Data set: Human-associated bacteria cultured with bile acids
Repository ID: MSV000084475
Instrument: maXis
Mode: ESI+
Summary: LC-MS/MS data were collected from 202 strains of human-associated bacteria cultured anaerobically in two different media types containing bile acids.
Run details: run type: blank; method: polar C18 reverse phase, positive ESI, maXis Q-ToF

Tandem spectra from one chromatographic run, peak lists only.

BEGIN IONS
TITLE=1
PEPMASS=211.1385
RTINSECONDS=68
84.960 999
154.072 236
149.018 142
182.004 137
176.978 132
132.993 129
138.129 124
110.988 117
140.979 114
121.067 92
130.998 92
166.120 87
184.150 87
150.916 85
END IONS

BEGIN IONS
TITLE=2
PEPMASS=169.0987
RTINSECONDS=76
84.959 999
102.970 239
90.902 101
117.967 86
115.967 77
125.018 72
112.956 66
130.971 66
117.032 64
88.908 63
END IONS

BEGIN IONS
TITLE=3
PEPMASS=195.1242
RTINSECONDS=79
135.043 999
107.050 552
174.976 200
102.947 165
88.997 135
169.135 135
110.967 132
162.008 106
138.947 100
123.960 93
105.004 87
108.051 80
84.081 78
89.940 78
END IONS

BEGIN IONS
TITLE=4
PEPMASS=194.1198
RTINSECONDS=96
135.044 999
107.048 455
112.990 177
84.959 150
132.960 142
139.037 117
136.052 93
98.059 89
172.947 86
148.980 82
176.068 80
163.985 78
92.060 76
118.952 76
END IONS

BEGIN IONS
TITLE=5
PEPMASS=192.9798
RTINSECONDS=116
135.044 999
107.049 247
80.945 152
153.949 139
131.006 137
164.985 114
123.011 106
146.105 99
100.015 93
158.052 91
182.933 82
149.012 76
170.915 76
146.977 70
END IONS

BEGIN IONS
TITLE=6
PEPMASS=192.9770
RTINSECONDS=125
135.044 999
107.049 206
108.053 123
98.064 108
164.987 102
82.945 83
115.007 80
131.006 76
144.958 73
86.968 66
84.958 64
184.930 64
74.972 61
132.967 58
END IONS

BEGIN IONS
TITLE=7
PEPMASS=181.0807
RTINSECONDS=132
97.968 999
113.965 327
84.960 289
118.945 222
114.966 220
75.954 153
135.028 143
130.020 138
90.950 128
88.932 118
158.964 118
125.070 105
130.998 95
90.907 92
END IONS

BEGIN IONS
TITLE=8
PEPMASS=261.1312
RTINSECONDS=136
261.130 999
84.960 284
131.005 144
149.936 108
191.985 96
212.882 89
123.077 77
138.947 70
123.114 68
90.948 63
166.985 63
98.974 60
163.085 59
167.024 57
END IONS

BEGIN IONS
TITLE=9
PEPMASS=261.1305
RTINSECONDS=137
261.132 999
202.942 116
210.116 114
157.955 101
239.915 99
230.070 97
134.925 93
100.992 90
152.954 90
184.992 90
211.982 82
84.959 80
255.904 76
123.003 74
END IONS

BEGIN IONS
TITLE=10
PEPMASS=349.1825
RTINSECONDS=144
349.187 999
247.090 183
266.065 162
76.975 149
269.930 143
291.943 138
84.079 136
100.977 136
158.077 136
237.115 130
331.135 130
332.001 130
151.978 128
229.048 128
END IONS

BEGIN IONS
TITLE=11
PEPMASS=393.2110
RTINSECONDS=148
393.208 999
282.252 106
214.018 92
139.006 90
262.907 87
273.941 82
309.973 80
317.996 80
206.943 78
112.077 77
299.849 75
339.877 74
138.992 72
270.987 72
END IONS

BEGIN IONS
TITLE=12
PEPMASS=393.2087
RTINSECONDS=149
393.210 999
178.892 93
356.849 88
220.069 66
308.977 66
213.102 63
218.950 63
172.986 61
348.111 60
209.054 59
329.005 59
191.022 57
319.909 57
277.963 56
END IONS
